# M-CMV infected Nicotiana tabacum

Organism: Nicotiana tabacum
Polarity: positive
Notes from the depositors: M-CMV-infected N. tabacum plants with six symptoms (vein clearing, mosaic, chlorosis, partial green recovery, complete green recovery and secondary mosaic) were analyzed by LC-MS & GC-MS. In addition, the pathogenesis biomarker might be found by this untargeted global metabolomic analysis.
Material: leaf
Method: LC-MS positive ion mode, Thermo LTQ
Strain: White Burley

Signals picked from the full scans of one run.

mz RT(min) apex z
300.3 3.66 1.9e4 -
94.1 3.66 1.6e4 -
119.0 3.66 1.2e4 -
459.4 3.66 1.1e4 -
100.1 3.66 9.7e3 -
310.2 3.66 9.4e3 -
328.3 3.66 9.3e3 -
354.3 3.66 8.6e3 -
325.3 3.67 1.2e4 -
125.0 3.67 1.1e4 -
231.1 3.67 1.1e4 -
356.3 3.67 9.6e3 -
422.1 3.67 9.1e3 -
518.4 3.67 9.0e3 -
334.2 3.68 1.4e4 -
541.3 3.68 1.3e4 1
411.4 3.69 2.4e4 -
406.1 3.69 1.8e4 -
388.2 3.69 1.5e4 -
822.7 3.69 1.1e4 -
845.6 3.69 2.1e4 -
378.3 3.69 1.2e4 -
379.4 3.70 2.5e4 -
162.1 3.71 2.4e4 -
145.1 3.71 2.2e4 -
686.3 3.71 2.0e4 -
364.2 3.71 1.1e4 -
276.2 3.71 1.1e4 -
236.2 3.72 3.6e4 -
659.2 3.72 3.6e4 1
115.0 3.72 1.6e4 -
92.1 3.72 1.6e4 -
405.2 3.72 1.3e4 -
273.2 3.72 9.7e3 -
538.2 3.72 9.1e3 -
681.5 3.72 1.0e4 -
871.0 3.72 9.3e3 -
855.3 3.73 1.4e4 -
386.4 3.74 1.4e4 -
771.5 3.74 1.2e4 1
177.1 3.74 1.1e4 -
475.4 3.74 1.0e4 -
875.0 3.74 8.3e3 -
317.3 3.75 1.3e4 -
545.6 3.75 1.3e4 -
360.2 3.75 1.2e4 -
349.3 3.75 1.1e4 -
365.3 3.75 1.1e4 -
326.2 3.75 8.4e3 -
209.2 3.75 4.0e4 -
521.6 3.75 4.0e4 -
763.1 3.75 2.0e4 1
387.6 3.75 1.8e4 -
176.1 3.75 1.4e4 -
262.1 3.75 1.2e4 -
455.2 3.75 1.1e4 -
544.4 3.75 1.0e4 -
272.0 3.76 2.0e4 -
216.2 3.76 1.3e4 -
245.2 3.76 1.2e4 -
827.3 3.76 9.3e3 -
505.1 3.76 8.7e3 -
285.2 3.77 4.8e4 -
401.4 3.77 3.2e4 -
821.3 3.77 2.4e4 1
281.1 3.77 2.0e4 -
271.2 3.77 1.7e4 -
348.4 3.77 1.1e4 -
384.2 3.77 8.7e3 -
861.5 3.77 3.2e4 -
838.5 3.77 2.2e4 -
270.2 3.77 1.6e4 -
431.4 3.77 1.2e4 -
439.3 3.77 1.1e4 -
284.3 3.77 1.0e4 -
275.2 3.77 9.5e3 -
892.1 3.77 8.7e3 -
492.4 3.78 2.8e4 -
493.5 3.78 2.0e4 1
331.3 3.78 1.3e4 -
345.3 3.78 1.1e4 -
451.3 3.79 2.2e4 1
362.3 3.79 1.6e4 -
330.2 3.79 8.3e3 -
160.2 3.80 1.7e4 -
823.2 3.80 1.0e4 -
225.2 3.81 2.9e4 -
316.1 3.82 5.0e4 1
300.1 3.82 2.1e4 -
856.1 3.82 2.0e4 1
423.4 3.82 1.6e4 -
170.1 3.82 1.5e4 -
777.0 3.82 8.7e3 -
424.3 3.82 8.6e3 -
172.1 3.83 4.6e4 -
299.1 3.83 4.5e4 -
298.1 3.83 1.2e4 -
315.2 3.83 1.1e4 -
534.2 3.83 9.4e3 -
312.2 3.83 9.2e3 -
149.1 3.84 4.4e4 -
371.1 3.84 1.5e4 -
246.2 3.84 1.2e4 -
283.2 3.84 1.2e4 -
414.4 3.84 1.1e4 -
282.1 3.84 1.1e4 -
233.3 3.85 2.8e4 -
251.2 3.85 2.1e4 -
273.2 3.85 1.2e4 -
381.3 3.85 8.7e3 -
367.3 3.85 8.7e3 -
378.1 3.86 3.1e4 -
377.2 3.86 3.0e4 -
258.1 3.86 2.2e4 -
361.3 3.86 2.1e4 -
379.2 3.86 2.0e4 -
360.3 3.86 1.8e4 -
345.3 3.86 1.8e4 -
383.4 3.86 1.6e4 -
241.2 3.86 1.6e4 -
382.3 3.86 1.4e4 -
376.3 3.86 1.4e4 -
263.3 3.86 1.3e4 -
516.6 3.86 1.0e4 1
346.3 3.86 1.0e4 -
538.3 3.86 9.9e3 -
375.3 3.86 9.5e3 -
347.2 3.86 9.1e3 -
539.4 3.86 9.0e3 -
259.2 3.86 2.2e4 -
320.2 3.86 1.5e4 -
257.3 3.86 1.2e4 -
341.2 3.86 9.7e3 -
532.5 3.86 9.5e3 -
80.2 3.86 9.3e3 -
389.4 3.87 3.2e4 -
239.2 3.87 2.6e4 -
390.5 3.87 1.9e4 -
388.2 3.87 1.5e4 -
445.4 3.88 2.3e4 1
393.3 3.88 2.0e4 -
397.4 3.89 1.6e4 -
838.0 3.89 1.3e4 -
823.2 3.89 3.5e4 1
843.5 3.89 1.7e4 1
845.6 3.89 1.1e4 -
313.2 3.90 1.0e4 -
474.0 3.91 4.9e4 -
501.4 3.91 1.2e4 1
619.6 3.91 8.6e3 -
510.3 3.91 8.4e3 -
476.4 3.92 3.2e4 -
477.5 3.92 3.0e4 -
478.7 3.92 2.2e4 -
250.2 3.92 1.3e4 -
215.2 3.92 1.2e4 -
619.9 3.92 1.1e4 -
193.3 3.92 2.8e4 -
86.3 3.92 2.2e4 -
475.3 3.92 1.4e4 -
473.3 3.92 1.3e4 -
364.0 3.92 1.1e4 -
415.4 3.92 8.4e3 -
233.2 3.93 4.6e4 -
467.4 3.93 2.2e4 1
293.4 3.93 1.2e4 -
405.3 3.93 1.2e4 -
519.3 3.93 1.2e4 -
363.2 3.94 1.6e4 -
341.3 3.94 1.2e4 -
610.3 3.94 8.3e3 -
362.1 3.94 1.9e4 -
835.4 3.94 9.5e3 -
355.3 3.96 3.4e4 -
356.3 3.96 2.7e4 -
451.3 3.96 2.3e4 -
333.2 3.96 1.9e4 -
357.3 3.96 1.5e4 -
351.2 3.96 1.4e4 -
311.2 3.96 1.2e4 -
317.2 3.96 1.1e4 -
352.2 3.96 1.0e4 -
314.3 3.96 1.0e4 -
334.2 3.96 9.9e3 -
238.2 3.97 2.7e4 -
306.1 3.97 2.4e4 -
255.2 3.97 1.3e4 -
339.3 3.97 9.5e3 -
89.1 3.97 8.3e3 -
489.5 3.97 1.8e4 1
310.2 3.97 1.1e4 -
218.1 3.98 3.0e4 -
303.4 3.99 4.3e4 -
326.3 3.99 3.2e4 1
603.1 3.99 3.0e4 -
320.0 3.99 2.7e4 -
604.2 3.99 2.4e4 1
318.2 3.99 2.2e4 -
92.1 3.99 1.0e4 -
401.3 3.99 9.6e3 -
